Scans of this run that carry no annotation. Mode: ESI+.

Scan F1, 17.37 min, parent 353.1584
MZ|Relative intensity
115.984|56
116.017|11
123.012|11
123.075|31
128.062|77
133.989|7
137.061|19
139.057|67
139.913|7
153.063|16
154.066|26
155.973|52
178.827|7
181.084|7
195.872|7
207.101|18
209.080|21
210.066|16
233.106|44
293.134|100
293.283|12
293.809|11
294.145|100
294.774|11
315.155|34
316.322|9
328.231|7

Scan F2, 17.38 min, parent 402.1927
MZ|Relative intensity
100.039|14
103.055|38
109.063|25
109.098|18
112.035|39
114.061|17
116.061|27
117.074|12
125.021|32
125.062|21
126.019|100
127.020|25
129.069|40
133.068|14
137.019|24
142.075|58
143.078|13
145.064|14
153.073|21
155.079|42
157.090|17
159.120|44
162.099|12
165.057|15
167.088|47
171.118|33
172.089|35
183.078|17
185.062|15
195.040|17
195.105|12
199.144|24
200.974|16
263.066|28
268.138|30
324.143|12

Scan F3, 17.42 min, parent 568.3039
MZ|Relative intensity
126.015|12
137.070|20
138.072|5
139.081|4
151.121|5
153.139|8
181.133|100
182.135|16

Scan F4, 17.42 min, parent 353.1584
MZ|Relative intensity
108.072|4
111.069|7
116.062|8
116.087|5
130.067|38
137.031|23
142.070|14
173.129|7
174.906|4
178.874|4
191.058|15
198.135|5
233.141|4
248.079|13
256.221|3
276.193|3
277.342|5
280.989|4
293.132|100
293.234|7
300.102|4
337.115|10
338.916|4

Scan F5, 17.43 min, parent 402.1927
MZ|Relative intensity
100.038|21
105.032|14
105.069|56
107.089|17
109.065|21
109.100|17
112.037|21
121.094|23
126.019|100
129.069|23
133.102|14
135.043|16
140.071|21
141.069|22
142.073|18
143.080|25
145.100|15
154.050|13
156.093|21
163.071|28
165.084|14
167.081|11
179.086|30
182.102|20
185.097|21
201.132|19
207.122|41
211.082|25
221.112|17
223.109|16
226.171|17
268.130|31
276.729|21
314.139|21
326.176|22
346.149|11

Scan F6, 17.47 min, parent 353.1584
MZ|Relative intensity
107.044|10
108.052|9
109.078|28
115.052|65
145.102|46
149.004|52
161.899|14
182.123|46
195.105|18
196.012|25
208.813|10
233.112|100
233.256|11
239.119|11
264.200|14
285.242|9
286.349|11
293.136|85
312.841|18
319.968|9
328.075|10
353.157|61

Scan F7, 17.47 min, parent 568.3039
MZ|Relative intensity
115.054|5
123.089|3
126.015|12
137.072|16
138.076|5
147.105|3
151.122|9
152.129|5
163.120|6
165.102|3
169.060|4
175.083|5
179.097|3
181.134|100
182.134|9
194.124|6
201.122|6
213.070|3
227.120|4
451.200|4
528.326|3

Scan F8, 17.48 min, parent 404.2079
MZ|Relative intensity
100.043|38
105.067|80
106.070|25
107.048|18
108.051|11
108.090|20
109.065|15
112.040|24
119.086|30
121.103|29
125.059|20
126.017|100
129.072|15
131.085|17
133.100|24
135.086|21
141.072|14
142.081|12
143.087|11
144.092|10
145.100|29
146.100|16
147.113|13
153.064|10
154.045|11
159.076|15
159.121|18
161.136|17
163.056|20
169.092|19
175.151|11
180.086|16
189.085|14
219.112|15
247.148|10
325.150|29

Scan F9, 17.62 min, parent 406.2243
MZ|Relative intensity
100.042|44
101.053|9
102.062|8
105.070|50
107.086|10
109.066|20
109.100|30
110.072|9
112.039|22
113.045|8
117.072|14
119.084|38
120.093|17
121.105|10
126.018|100
127.019|9
128.062|9
130.074|11
131.084|10
133.100|19
142.077|17
143.083|19
145.103|8
147.115|19
152.066|7
154.054|24
157.101|16
158.102|7
159.115|26
179.090|8
183.077|9
187.150|17
190.086|7
199.112|7
216.102|9
246.145|15

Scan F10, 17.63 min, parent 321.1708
MZ|Relative intensity
101.059|19
102.989|39
103.056|47
105.071|34
107.087|91
108.057|21
109.063|72
111.080|18
118.074|44
123.074|48
128.062|63
129.055|32
130.075|38
131.084|25
132.061|36
135.079|31
135.125|31
139.080|36
140.043|47
141.073|20
143.087|32
149.097|100
151.070|13
153.091|17
154.075|13
159.079|32
159.120|12
165.087|13
171.119|25
188.082|22
197.109|25
210.115|19
211.952|17
232.112|30
236.138|12
247.023|19

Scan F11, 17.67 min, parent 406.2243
MZ|Relative intensity
100.039|90
105.072|37
107.084|18
109.102|11
112.037|24
117.070|10
119.088|28
120.087|13
123.083|18
125.059|18
126.021|100
127.072|13
129.073|11
130.081|37
131.087|27
133.100|33
135.117|15
137.101|13
141.066|40
142.080|10
147.114|11
152.066|11
154.071|11
156.094|19
159.113|28
164.069|17
179.082|42
186.097|11
193.031|11
210.109|16
221.118|14
246.146|17
263.143|13
272.154|15
285.141|38
300.149|12

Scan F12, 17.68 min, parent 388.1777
MZ|Relative intensity
100.043|8
101.011|9
105.070|22
108.054|17
111.045|72
111.080|35
112.042|28
117.071|12
119.085|16
121.101|8
123.077|12
125.056|17
126.019|100
127.024|11
129.063|7
132.056|10
137.060|23
138.066|16
142.081|6
143.088|8
146.078|11
148.076|6
151.071|18
157.097|8
165.067|8
167.075|8
168.083|7
171.072|9
171.118|7
187.099|8
214.082|9
227.141|6
262.126|7
334.132|6
347.188|19
348.190|11

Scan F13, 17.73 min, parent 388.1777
MZ|Relative intensity
100.039|9
103.054|10
105.070|13
107.085|10
109.065|30
111.044|76
112.040|18
117.067|14
119.087|17
123.079|25
125.058|14
126.018|100
127.055|6
128.061|11
129.067|10
131.087|6
133.097|8
135.103|6
137.060|26
138.067|28
141.067|14
142.074|19
143.084|11
154.072|7
156.087|6
157.103|6
158.070|6
159.090|10
165.062|11
167.071|7
178.085|9
189.090|9
192.064|6
204.101|6
347.183|21
348.179|6

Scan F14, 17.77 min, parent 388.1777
MZ|Relative intensity
100.039|38
104.053|7
105.069|21
109.064|17
111.044|76
111.075|12
112.040|8
113.057|6
115.052|11
119.085|12
121.063|12
123.080|17
125.057|7
126.018|100
128.063|7
129.069|8
131.085|18
135.080|10
137.059|12
138.066|16
139.071|10
142.079|9
143.084|10
145.064|9
149.093|8
153.069|13
159.083|9
165.055|18
166.056|7
167.082|10
169.095|11
170.110|6
181.102|8
195.082|8
250.104|9
347.189|9

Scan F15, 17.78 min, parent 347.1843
MZ|Relative intensity
111.078|34
113.056|100
113.116|7
121.072|6
122.070|71
122.101|5
124.968|9
129.084|10
137.057|28
151.113|34
157.089|35
157.118|7
185.090|21
189.085|19
201.105|4
212.135|44
212.166|10
221.193|32
221.235|24
235.742|6
248.927|6
255.139|10
291.156|20
319.196|20
335.131|6
347.187|57

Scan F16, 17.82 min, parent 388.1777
MZ|Relative intensity
104.060|7
105.072|16
107.048|10
107.082|8
109.024|17
109.065|19
109.103|7
111.044|25
118.045|14
119.089|6
120.050|13
120.094|7
123.086|12
126.019|100
128.064|9
129.074|10
136.121|7
141.034|14
141.070|11
142.048|19
143.074|8
145.061|12
146.991|8
151.077|10
153.074|16
156.086|7
157.059|8
159.076|10
172.094|7
177.079|10
182.103|11
184.089|7
187.111|11
191.079|8
219.126|13
310.148|12

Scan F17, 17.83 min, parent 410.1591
MZ|Relative intensity
103.057|58
103.137|7
105.066|89
106.076|32
109.062|9
118.065|72
118.102|10
119.084|55
120.041|26
122.970|22
131.089|91
133.061|98
143.084|63
143.152|6
145.071|9
150.070|6
152.029|61
158.935|7
177.101|82
195.078|58
197.061|29
204.101|27
207.117|100
225.156|6
230.125|22
235.149|27
242.240|6
245.081|26
247.126|43
275.117|13
285.150|59
287.178|23
288.065|28
300.116|54
300.169|15
405.392|7

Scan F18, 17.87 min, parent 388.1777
MZ|Relative intensity
100.043|13
105.062|14
109.064|36
111.042|18
112.989|11
114.951|9
122.108|8
125.827|8
126.020|100
128.062|43
129.069|12
131.081|12
137.062|12
138.071|55
139.082|9
145.056|12
165.064|30
167.075|22
174.106|25
175.079|15
177.013|8
177.086|23
179.103|23
181.080|12
183.083|13
184.091|9
193.091|25
194.109|9
207.087|9
215.099|13
221.127|9
222.090|13
230.126|8
255.114|18
277.136|10
329.170|12

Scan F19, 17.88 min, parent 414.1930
MZ|Relative intensity
105.070|7
106.061|5
111.042|37
126.017|61
128.059|16
129.077|5
134.101|8
138.014|10
145.061|6
146.063|22
147.024|5
152.034|100
153.042|7
157.095|7
160.085|9
165.094|11
173.132|10
174.073|5
183.121|7
193.103|7
195.111|5
207.077|7
217.110|9
224.855|4
225.122|7
230.109|9
231.130|6
235.110|11
241.085|5
248.121|9
264.080|8
277.121|16
293.147|16
302.126|6
308.160|20
314.176|11

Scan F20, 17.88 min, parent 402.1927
MZ|Relative intensity
106.068|11
110.066|24
119.872|9
123.081|42
126.021|100
131.086|42
134.104|20
142.082|46
143.084|21
155.045|15
155.086|23
157.090|18
157.128|12
158.105|27
163.037|17
163.106|42
173.130|40
177.079|24
179.089|11
182.094|25
183.080|12
187.110|23
189.120|24
190.126|31
197.134|16
198.126|19
199.152|17
214.124|26
220.121|15
236.118|32
238.132|14
249.127|10
285.149|17
297.168|11
301.208|25
339.171|17

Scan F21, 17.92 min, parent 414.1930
MZ|Relative intensity
100.042|37
103.049|40
105.070|25
107.087|100
121.101|70
123.039|29
125.020|10
126.016|66
128.054|29
129.069|36
129.103|11
130.076|34
131.087|11
133.072|35
134.056|38
138.026|20
138.076|18
139.077|31
141.065|39
144.091|16
145.096|70
152.046|55
158.059|41
158.101|31
161.088|27
164.872|9
165.055|58
170.108|67
173.051|19
201.109|26
202.068|38
202.112|11
226.058|33
247.068|24
248.110|46
287.094|9

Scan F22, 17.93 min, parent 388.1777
MZ|Relative intensity
105.067|100
110.069|41
111.043|13
112.034|16
116.057|13
117.067|18
126.021|71
128.062|26
129.061|61
135.040|21
137.059|15
141.074|46
143.082|64
147.013|65
147.109|21
152.076|46
153.059|25
164.080|25
167.172|18
169.106|20
171.020|15
177.080|18
178.091|76
182.069|18
190.088|25
196.084|22
196.121|16
211.116|25
217.124|24
232.043|41
235.115|12
237.090|32
243.081|24
268.130|46
282.150|47
312.005|13

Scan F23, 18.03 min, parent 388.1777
MZ|Relative intensity
100.041|9
102.995|9
105.068|32
106.070|9
107.088|9
108.072|7
111.043|29
112.037|41
117.066|20
119.083|19
121.066|8
123.077|9
124.085|14
125.071|7
126.019|100
129.070|9
132.094|18
135.112|8
137.057|28
141.076|8
147.080|7
154.073|28
155.081|8
157.098|7
159.082|8
165.064|8
167.094|8
191.071|9
195.112|11
203.107|9
216.092|8
228.089|8
235.109|8
242.110|8
302.153|7
310.145|10

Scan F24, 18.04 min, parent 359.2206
MZ|Relative intensity
120.010|8
136.984|100
155.881|11
156.176|8
159.119|37
160.911|9
162.067|13
163.054|58
178.048|23
187.111|73
197.216|8
207.097|92
207.160|10
221.006|8
239.087|12
242.082|12
249.103|15
298.046|8
306.194|75
314.358|8
326.844|9
341.196|56
341.274|10

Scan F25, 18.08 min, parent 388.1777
MZ|Relative intensity
106.063|14
109.061|36
111.063|66
113.052|100
113.081|19
113.885|20
115.056|22
117.068|21
119.082|31
121.062|18
124.044|34
125.091|12
126.017|72
131.085|30
133.070|19
135.074|13
137.059|66
138.027|30
141.065|56
146.055|11
157.102|15
161.053|25
162.074|14
165.052|19
166.078|22
168.089|13
171.119|18
172.120|16
174.095|21
194.074|43
200.106|19
202.996|12
206.930|19
207.101|20
234.118|14
248.126|20

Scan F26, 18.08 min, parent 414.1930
MZ|Relative intensity
109.069|76
112.038|40
116.048|41
117.071|34
119.088|47
121.061|37
123.079|38
127.052|40
129.062|29
130.073|47
131.085|25
134.055|16
138.999|51
142.072|90
145.083|34
146.090|20
152.052|43
157.063|32
165.075|100
166.066|32
167.085|36
177.088|23
188.041|25
190.100|38
191.058|15
202.066|27
217.118|22
218.119|24
237.115|82
239.117|13
242.156|19
250.099|30
279.085|28
285.134|21
295.133|33
313.181|24

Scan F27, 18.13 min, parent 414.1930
MZ|Relative intensity
103.049|29
105.070|49
106.067|32
107.056|54
109.064|36
114.058|51
125.059|27
126.015|44
135.083|43
136.058|42
137.100|54
139.017|99
152.034|16
157.095|55
159.043|39
160.088|59
161.091|29
163.065|100
165.085|62
167.071|46
183.120|17
186.105|67
191.082|49
191.146|52
193.167|29
194.105|16
201.093|20
214.043|86
216.096|52
224.118|39
231.080|27
236.086|21
237.118|38
241.137|24
330.102|24
357.842|32

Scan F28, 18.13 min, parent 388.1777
MZ|Relative intensity
102.050|8
105.071|23
109.071|22
116.060|23
119.089|19
121.070|23
121.098|15
123.084|9
124.087|11
125.059|9
126.017|100
126.072|6
126.123|7
128.066|13
129.071|25
141.046|32
154.052|10
155.075|38
158.062|33
161.093|25
167.069|13
167.097|8
169.074|10
171.091|11
173.058|19
176.089|7
180.085|6
191.142|34
207.104|15
211.035|15
211.157|10
222.115|20
224.995|24
229.008|7
334.118|14
347.176|10

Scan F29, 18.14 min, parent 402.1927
MZ|Relative intensity
104.048|66
104.089|7
105.071|96
107.079|9
109.060|16
109.104|20
112.039|100
112.087|7
126.018|58
127.050|51
130.065|65
133.100|33
141.075|20
142.075|9
143.087|30
146.988|13
147.063|25
147.118|36
154.047|55
155.083|9
156.087|51
157.099|15
162.053|10
165.065|22
166.069|10
171.112|9
173.130|44
177.078|20
193.127|37
195.114|14
197.078|40
217.099|55
220.095|36
222.975|8
223.173|8
285.145|7

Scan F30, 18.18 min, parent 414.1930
MZ|Relative intensity
105.069|100
107.079|66
111.047|28
112.041|21
117.074|24
124.001|48
125.027|31
126.018|17
128.057|23
130.074|74
133.071|74
137.060|20
139.075|23
142.073|33
147.040|40
153.072|19
154.076|38
157.101|18
159.112|27
165.087|19
169.106|19
173.130|47
177.084|22
191.069|69
192.925|18
233.129|18
236.099|18
240.978|23
241.147|30
248.130|17
263.142|24
266.127|32
300.176|23
313.224|17
355.167|78
361.231|37

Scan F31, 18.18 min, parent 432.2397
MZ|Relative intensity
106.961|8
110.068|65
110.122|9
117.070|63
125.982|53
129.076|15
134.101|67
147.116|12
153.063|69
159.119|31
160.036|28
165.091|29
170.992|20
171.118|26
177.094|48
181.068|66
195.114|32
199.005|28
200.159|7
204.816|83
238.092|100
238.170|10
239.082|17
250.118|27
250.173|9
251.075|49
252.721|8
255.139|36
262.074|18
393.847|10
396.202|13
400.469|12
415.989|40
416.030|12
427.888|29
428.114|7

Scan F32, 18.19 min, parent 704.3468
MZ|Relative intensity
100.037|70
111.046|54
125.061|62
151.060|72
162.101|98
163.083|30
167.083|38
176.071|44
179.104|77
186.070|39
188.049|42
204.021|23
207.113|100
215.105|40
225.123|27
228.140|63
240.106|37
243.017|30
245.125|58
270.090|48
277.131|69
281.086|23
322.084|54
334.161|28
340.066|46
384.169|23
385.160|32
388.185|26
395.168|52
399.194|31
402.676|24
413.204|27
413.290|28
414.085|70
458.261|60
508.237|23

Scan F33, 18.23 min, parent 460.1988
MZ|Relative intensity
100.043|17
105.071|33
107.083|100
109.062|28
111.085|44
112.034|30
126.019|38
127.021|20
133.103|21
137.060|31
146.062|16
157.100|35
158.059|15
161.097|40
165.081|24
169.106|21
178.079|59
180.071|22
183.056|44
185.126|50
197.062|26
200.086|32
205.012|21
220.046|62
224.137|26
225.121|29
226.108|24
237.942|17
239.135|32
241.121|15
246.986|63
261.138|20
270.074|17
340.099|26
396.180|20
401.193|21

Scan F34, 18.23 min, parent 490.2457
MZ|Relative intensity
108.054|23
111.037|6
111.081|17
119.086|40
123.081|42
123.146|12
124.079|9
126.018|100
126.123|5
127.028|20
135.040|13
141.070|15
142.923|7
145.099|6
146.072|25
147.072|36
151.066|7
153.066|10
154.050|12
165.044|27
168.033|6
177.091|17
179.059|9
189.079|11
196.101|24
207.111|37
228.104|21
231.118|27
239.122|9
257.149|10
261.155|12
268.128|13
278.071|7
285.142|8
380.185|9
384.171|6

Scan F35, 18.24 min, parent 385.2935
MZ|Relative intensity
105.070|24
107.088|11
111.053|56
117.081|8
121.059|9
123.066|22
125.062|9
125.097|7
126.015|47
131.083|32
137.056|29
138.054|30
138.094|9
139.023|52
139.075|8
147.086|13
151.073|45
155.988|12
163.866|12
165.091|100
166.087|34
167.093|29
167.123|6
168.093|32
171.104|15
177.083|25
181.099|39
181.147|6
192.119|16
204.095|36
211.074|7
239.160|14
271.129|7
328.145|12
344.116|8
345.135|55

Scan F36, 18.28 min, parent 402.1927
MZ|Relative intensity
100.034|35
102.865|18
109.031|20
115.055|10
117.068|23
119.051|15
119.090|47
126.020|100
127.021|35
128.060|59
130.075|20
133.100|10
141.067|18
145.110|11
146.070|16
154.053|21
155.086|11
157.101|55
163.066|34
167.083|75
171.079|47
185.022|13
192.106|24
199.151|14
200.122|11
205.993|11
236.065|26
259.146|24
276.106|12
277.116|29
279.135|21
288.122|17
294.161|19
303.120|10
311.072|13
350.104|10

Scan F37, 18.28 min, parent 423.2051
MZ|Relative intensity
107.084|9
109.066|8
119.084|9
119.851|6
130.075|9
140.044|32
140.104|3
141.057|10
143.995|8
153.969|11
165.835|4
165.910|3
167.058|100
168.077|9
169.062|4
179.084|13
181.077|8
182.087|6
187.027|4
196.058|21
217.119|5
235.085|5
256.064|5
267.037|4
280.141|35
281.147|11
281.704|3
310.125|3
363.172|3
363.249|8

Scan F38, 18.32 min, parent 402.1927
MZ|Relative intensity
100.041|22
104.070|25
107.071|15
111.045|18
113.985|15
117.071|21
126.016|100
126.948|10
128.056|7
129.068|76
142.075|84
143.078|10
157.106|12
158.111|27
165.092|38
166.074|11
167.086|24
169.092|26
171.119|25
179.085|25
180.094|15
183.111|23
185.102|20
187.109|8
188.078|41
191.080|24
218.105|8
225.133|20
231.106|27
236.122|8
237.094|13
249.123|11
259.077|16
259.177|7
268.127|13
307.141|18

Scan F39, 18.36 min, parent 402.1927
MZ|Relative intensity
105.071|54
110.103|35
112.039|38
115.061|38
117.066|65
119.085|39
126.017|77
127.013|36
128.061|92
131.085|34
133.091|27
137.067|64
142.079|25
143.082|82
146.068|25
148.035|48
152.066|23
155.083|28
156.094|59
157.104|49
163.069|41
165.068|100
171.111|25
177.084|52
180.091|54
181.100|42
193.064|55
197.099|58
203.143|54
214.165|47
215.034|47
226.145|25
240.142|88
244.132|44
251.111|61
334.165|45

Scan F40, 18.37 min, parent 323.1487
MZ|Relative intensity
102.990|22
109.057|51
109.091|17
117.065|68
123.039|29
123.063|14
125.013|100
140.047|63
144.042|40
153.087|91
166.065|13
173.144|7
197.844|6
198.106|32
211.920|8
220.839|7
229.149|95
237.084|20
238.156|26
251.136|79
251.247|7
263.891|6
275.131|7
310.358|7
321.217|48

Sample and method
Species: Salinispora
Acquired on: 6520 Quadrupole Time-of-Flight LC/MS
Project: Molecular networking and pattern-based genome mining improves discovery of biosynthetic gene clusters and their products from Salinispora
Keywords: Salinispora, Marine Bacteria
Repository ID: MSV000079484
